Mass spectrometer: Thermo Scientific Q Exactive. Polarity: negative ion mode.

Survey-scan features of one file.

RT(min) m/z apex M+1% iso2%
2.74 159.066 1.3e6 - -
2.74 427.170 1.3e6 - -
2.74 237.054 1.3e6 - -
2.74 411.180 1.2e6 - -
2.74 367.153 1.0e6 - -
2.74 295.132 8.2e5 - -
2.74 481.313 7.5e5 - -
2.74 571.290 6.9e5 - -
2.74 465.226 6.6e5 - -
2.74 632.302 6.2e5 - -
2.74 568.268 5.6e5 - -
2.74 481.222 5.6e5 - -
2.74 604.319 5.6e5 - -
2.74 469.222 5.3e5 - -
2.74 309.075 5.3e5 - -
2.74 425.177 4.9e5 - -
2.74 339.102 4.4e5 - -
2.74 643.289 4.4e5 - -
2.74 311.091 4.3e5 - -
2.74 239.051 4.3e5 - -
2.74 381.114 4.2e5 - -
2.74 620.337 4.2e5 - -
2.74 265.049 3.3e5 - -
2.74 367.117 7.5e5 - -
2.74 279.065 7.5e5 - -
2.74 582.309 3.7e5 - -
2.74 597.306 3.2e5 - -
2.75 192.067 4.2e5 - -
2.75 526.295 4.5e5 - -
2.75 172.041 4.3e5 - -
2.75 135.895 4.3e5 - -
2.75 425.195 3.9e5 - -
2.75 508.341 3.1e5 - -
2.75 253.085 3.0e5 - -
2.75 258.179 2.4e5 - -
2.75 951.545 2.3e5 - -
2.76 476.279 1.2e6 - -
2.76 453.282 9.5e5 - -
2.76 478.295 7.8e5 - -
2.76 840.533 7.8e5 - -
2.76 528.310 5.9e5 - -
2.76 462.287 4.1e5 - -
2.76 544.268 2.9e5 - -
2.76 162.843 1.0e6 - -
2.76 136.892 1.0e6 - -
2.76 273.171 9.1e5 - -
2.76 325.087 5.1e5 - -
2.76 864.528 3.4e5 - -
2.76 842.534 3.2e5 - -
2.76 544.318 3.2e5 - -
2.77 164.840 1.1e6 - -
2.77 816.533 8.0e5 57 42
2.77 498.264 3.4e5 - -
2.78 464.302 4.7e5 - -
2.78 166.835 4.5e5 - -
2.78 792.533 3.2e5 - -
2.79 407.990 7.2e5 - -
2.79 410.985 3.9e5 - -
2.79 841.537 3.7e5 - -
2.80 280.237 2.7e5 - -
2.80 384.484 4.4e5 - -
2.81 99.926 2.5e5 - -
2.81 291.210 4.0e5 - -
2.81 339.210 3.7e5 - -
2.82 110.917 3.4e5 - -
2.82 276.480 3.1e5 - -
2.83 315.210 2.3e5 - -
2.83 127.944 6.1e5 - -
2.83 319.241 6.1e5 - -
2.83 491.488 3.4e5 - -
2.83 836.009 2.9e5 - -
2.83 498.325 2.6e5 - -
2.83 321.238 2.5e5 - -
2.84 464.987 9.6e5 - -
2.84 299.986 9.2e5 - -
2.84 282.252 2.4e5 - -
2.84 499.656 2.4e5 - -
2.84 695.999 2.2e5 - -
2.85 305.977 6.9e5 - -
2.85 275.481 3.1e5 - -
2.85 329.483 1.7e6 - -
2.85 462.990 1.3e6 49 -
2.85 108.920 9.7e5 - -
2.85 358.980 6.4e5 - -
2.85 91.967 6.0e5 - -
2.85 461.991 5.4e5 - -
2.85 488.493 3.7e5 - -
2.85 426.988 2.4e5 - -
2.85 380.489 2.2e5 - -
2.86 328.485 1.4e6 - -
2.86 838.006 3.9e5 - -
2.86 352.989 3.4e5 - -
2.86 623.997 3.0e5 - -
2.86 458.996 2.3e5 - -
2.86 595.498 2.1e5 - -
2.86 356.983 1.6e6 - -
2.86 516.991 3.1e5 - -
2.86 513.996 2.5e5 - -
2.86 624.995 2.4e5 - -
2.86 300.985 2.3e5 - -
2.86 94.991 2.1e5 - -
2.86 317.226 2.1e5 - -
2.87 127.017 3.5e5 - -
2.88 498.991 3.1e5 - -
2.88 303.980 1.6e6 - -
2.88 409.987 9.5e5 - -
2.88 460.993 8.4e5 - -
2.88 382.487 5.4e5 - -
2.88 408.988 4.8e5 - -
2.88 302.982 3.6e5 - -
2.88 694.002 2.2e5 - -
2.89 435.489 3.6e5 - -
2.89 465.985 2.5e5 - -
2.90 437.487 3.5e5 - -
2.90 497.659 2.2e5 - -
2.90 355.985 1.4e6 - -
2.90 357.982 7.2e5 - -
2.90 327.486 7.2e5 - -
2.90 434.491 2.8e5 - -
2.90 542.494 2.4e5 - -
2.90 837.340 2.2e5 - -
2.90 695.333 2.1e5 - -
2.90 598.493 2.1e5 - -
2.91 354.986 1.4e6 - -
2.91 330.482 1.3e6 - -
2.91 246.983 1.2e6 - -
2.91 74.940 1.1e6 - -
2.91 199.970 8.2e5 - -
2.91 411.984 5.1e5 - -
2.91 487.494 2.3e5 - -
2.91 383.485 6.1e5 - -
2.91 436.488 4.5e5 - -
2.91 517.990 4.3e5 - -
2.91 381.488 4.2e5 - -
2.91 466.984 3.7e5 - -
2.91 492.487 2.6e5 - -
2.91 438.485 2.6e5 - -
2.91 385.482 2.2e5 - -
2.92 106.923 9.6e5 - -
2.92 353.988 4.7e5 - -
2.92 840.004 2.7e5 - -
2.92 695.999 2.4e5 - -
2.92 839.005 2.1e5 - -
2.92 543.493 2.1e5 - -
2.93 146.967 3.3e5 - -
2.94 332.479 4.0e5 - -
2.95 250.977 1.2e6 - -
2.95 331.480 7.6e5 - -
2.95 252.974 3.9e5 - -
2.96 596.496 2.8e5 - -
2.97 837.008 2.6e5 - -
2.97 189.041 4.7e5 - -
2.97 145.087 2.5e5 - -
2.97 144.870 2.3e5 - -
2.98 597.495 2.9e5 - -
2.99 145.051 5.6e5 - -
2.99 515.993 5.5e5 - -
2.99 489.491 4.7e5 - -
2.99 490.490 4.5e5 - -
2.99 131.071 2.3e5 - -
3.00 101.024 9.7e5 - -
3.01 99.009 2.4e5 - -
3.02 75.009 1.1e6 - -
3.02 103.040 4.3e5 - -
3.02 108.030 3.1e5 - -
3.02 622.998 2.8e5 - -
3.03 90.019 2.9e5 - -
3.03 159.086 3.4e5 - -
3.03 173.082 2.3e5 - -
3.04 151.040 2.2e5 - -
3.04 92.035 4.5e5 - -
3.04 198.954 3.9e5 - -
3.05 123.049 6.1e5 - -
3.06 77.015 2.9e5 - -
3.06 105.038 2.1e5 - -
3.06 117.056 2.9e5 - -
3.07 158.082 4.5e5 - -
3.07 146.867 2.3e5 - -
3.07 116.973 5.3e5 - -
3.09 96.922 6.6e5 - -
3.09 131.035 2.6e5 - -
3.12 134.047 2.6e5 - -
3.18 218.104 9.7e5 - -
3.21 122.033 2.1e5 - -
3.23 130.087 1.1e6 - -
3.23 208.935 4.5e5 - -
3.24 94.981 2.2e5 - -
3.25 116.072 6.5e5 - -
3.25 179.038 2.8e5 - -
3.25 88.004 2.2e5 - -
3.26 119.017 2.2e5 - -
3.35 95.025 2.6e5 - -
3.36 71.014 1.0e6 - -
3.39 106.041 2.6e5 - -
3.43 252.942 2.2e5 - -
3.46 330.919 2.7e5 30 -
3.47 159.066 3.2e5 - -
3.49 87.045 3.1e5 - -
3.61 86.000 1.1e6 - -
3.65 396.349 2.2e5 32 -
3.66 248.080 3.8e5 34 -
3.66 418.326 3.0e5 21 -
3.66 106.041 3.5e5 - -
3.67 144.046 1.3e6 - -
3.67 281.249 1.2e6 21 -
3.67 417.323 1.1e6 - -
3.67 284.268 1.1e6 10 -
3.70 325.185 6.6e5 22 -
3.70 269.249 2.9e5 22 -
3.71 297.153 3.8e5 - -
3.72 256.237 1.4e6 8 -
3.73 253.218 5.5e5 18 -
3.73 265.148 3.0e5 - -
3.73 372.304 2.2e5 - -
3.73 135.045 6.0e5 - -
3.74 393.278 6.0e5 - -
3.74 311.169 7.6e5 21 -
3.75 255.197 3.9e5 - -
3.76 339.200 4.3e5 - -
3.77 106.041 3.8e5 - -
3.77 241.218 4.8e5 17 -
3.80 227.202 7.7e5 14 -
3.82 293.176 7.1e5 - -
3.83 98.949 1.1e6 - -
3.83 100.946 3.4e5 - -
3.83 126.905 2.6e5 - -
3.83 329.153 2.7e5 20 -
3.84 146.025 2.6e5 - -
3.86 215.056 2.9e5 - -
3.86 229.145 4.3e5 - -
3.86 273.098 4.0e5 - -
3.86 223.997 3.9e5 - -
3.86 245.067 2.5e5 - -
3.87 199.171 6.9e5 15 -
3.87 289.130 6.5e5 - -
3.87 208.986 2.2e5 - -
3.87 148.041 4.2e5 - -
3.88 275.114 2.3e5 - -
3.88 217.072 2.2e5 - -
3.89 277.130 2.7e5 - -
3.90 269.213 3.9e5 21 -
3.90 243.160 2.7e5 - -
3.91 171.139 6.2e5 - -
3.92 217.108 4.1e5 - -
3.92 253.085 2.6e5 - -
3.92 172.041 2.4e5 - -
3.93 117.019 1.3e6 5 -
3.94 248.998 1.5e6 12 5
3.94 273.135 1.4e6 - -
3.94 161.009 7.8e5 - -
3.94 299.260 2.2e5 - -
3.95 157.123 1.6e6 12 -
3.95 241.181 2.1e5 - -
3.96 177.041 4.9e5 - -
3.96 299.078 2.6e5 - -
3.96 275.150 2.4e5 - -
3.97 227.166 1.0e6 15 -
3.97 253.145 4.7e5 15 -
3.97 311.127 2.9e5 - -
3.97 283.192 2.3e5 - -
3.97 333.092 2.5e5 - -
3.97 271.228 2.4e5 - -
3.97 309.111 2.3e5 - -
3.98 299.114 2.8e5 - -
3.98 159.103 2.4e5 - -
3.98 313.131 2.3e5 - -
3.98 143.108 1.3e6 8 -
3.98 512.269 5.9e5 34 -
3.98 106.041 3.6e5 - -
3.98 163.077 3.4e5 - -
3.98 269.176 3.2e5 - -
3.98 149.061 3.0e5 - -
3.98 201.041 3.0e5 - -
3.98 313.203 2.7e5 - -
3.98 343.177 2.5e5 - -
3.99 287.114 4.4e5 - -
3.99 185.082 4.4e5 - -
3.99 187.061 4.2e5 - -
3.99 241.012 3.4e5 - -
3.99 243.088 3.3e5 - -
3.99 359.172 3.3e5 - -
3.99 259.119 1.3e6 14 -
3.99 299.187 1.1e6 19 -
3.99 255.088 1.0e6 15 -
3.99 167.035 7.6e5 - -
3.99 259.083 6.3e5 15 -
3.99 255.160 5.4e5 - -
3.99 113.061 4.8e5 - -
3.99 179.035 4.4e5 - -
3.99 335.163 3.9e5 19 25
3.99 159.030 2.8e5 - -
3.99 169.051 2.4e5 - -
4.00 241.145 1.4e6 14 -
4.00 229.108 1.3e6 11 -
4.00 202.091 1.0e6 - -
4.00 265.075 8.6e5 - -
4.00 271.119 6.5e5 15 -
4.00 123.045 5.0e5 - -
4.00 145.087 4.7e5 - -
4.00 241.108 4.4e5 - -
4.00 299.150 4.2e5 - -
4.00 301.130 4.0e5 - -
4.00 241.031 4.0e5 - -
4.00 239.129 3.9e5 - -
4.00 269.103 3.8e5 - -
4.00 185.046 3.8e5 - -
4.00 255.124 3.7e5 - -
4.00 285.135 3.6e5 - -
4.00 315.146 3.6e5 - -
4.00 555.273 3.4e5 - -
4.00 229.072 3.3e5 - -
4.00 297.171 2.9e5 - -
4.00 297.099 2.8e5 - -
4.00 283.119 2.7e5 - -
4.00 239.093 2.7e5 - -
4.00 287.187 2.7e5 - -
4.00 285.098 2.6e5 - -
4.00 315.182 2.5e5 - -
4.00 341.197 2.5e5 - -
4.00 229.181 2.4e5 - -
4.00 317.125 2.4e5 - -
4.00 325.106 2.2e5 - -
4.00 496.274 2.2e5 41 -
4.00 507.273 1.5e6 26 -
4.00 129.092 1.3e6 9 -
4.00 257.103 1.2e6 12 -
4.00 157.051 1.1e6 10 -
4.00 257.140 7.0e5 14 -
4.00 199.134 6.8e5 12 -
4.00 233.103 5.5e5 - -
4.00 227.093 5.2e5 - -
4.00 283.155 4.9e5 - -
4.00 197.082 4.1e5 - -
4.00 211.134 3.4e5 - -
4.00 271.155 3.2e5 - -
4.00 313.166 3.0e5 - -
4.00 201.113 3.0e5 - -
4.00 285.171 2.9e5 - -
4.00 141.056 2.4e5 - -
4.00 329.161 2.3e5 - -
4.00 125.061 2.3e5 - -
4.00 277.122 2.1e5 - -
4.01 243.124 9.4e5 15 -
4.01 187.098 6.0e5 - -
4.01 227.129 4.4e5 - -
4.01 189.041 4.0e5 - -
4.01 183.066 2.8e5 - -
4.01 369.301 2.8e5 - -
4.01 297.135 2.6e5 - -
4.02 185.118 4.3e5 - -
4.02 145.014 3.6e5 - -
4.02 335.127 2.7e5 - -
4.02 203.093 2.5e5 - -
4.02 199.061 2.4e5 - -
4.02 245.103 5.4e5 - -
4.02 90.019 2.8e5 - -
4.02 201.077 2.8e5 - -
4.02 762.509 2.5e5 47 -
4.03 231.088 6.7e5 13 -
4.03 840.577 5.6e5 50 -
4.03 334.252 4.1e5 - -
4.03 136.892 3.8e5 - -
4.03 864.532 2.8e5 47 40
4.03 816.533 1.5e6 54 39
4.03 840.533 9.2e5 52 36
4.03 333.112 3.9e5 - -
4.03 844.567 3.4e5 - -
4.03 864.577 3.3e5 69 -
4.03 816.576 2.7e5 39 -
4.05 134.895 1.3e6 - -
4.05 313.100 4.0e5 - -
4.05 159.066 3.1e5 - -
4.05 98.967 1.1e6 - -
4.06 71.014 9.4e5 - -
4.06 792.533 7.2e5 47 37
4.06 426.186 5.6e5 25 32
4.09 159.066 2.7e5 - -
4.10 218.104 3.4e5 - -
4.12 181.062 2.9e5 - -
4.13 121.041 2.2e5 - -
4.15 116.004 3.1e5 - -
4.19 159.066 2.2e5 - -
4.21 106.041 2.9e5 - -
4.26 118.001 2.1e5 - -
4.38 106.041 3.5e5 - -
4.45 330.919 2.9e5 - -
4.57 106.041 2.6e5 - -
4.62 106.041 2.4e5 - -
4.66 106.041 2.5e5 - -
4.75 106.041 3.1e5 - -
4.79 219.176 2.6e5 - -
5.14 171.103 1.0e6 - -
5.28 199.098 3.2e5 - -
5.28 106.041 2.2e5 - -
5.75 98.949 4.8e5 - -
5.76 514.285 3.8e5 - -
6.06 642.330 2.5e5 - -
6.19 169.070 4.2e5 - -
6.21 204.043 1.4e6 - -
6.24 838.672 4.1e5 - -
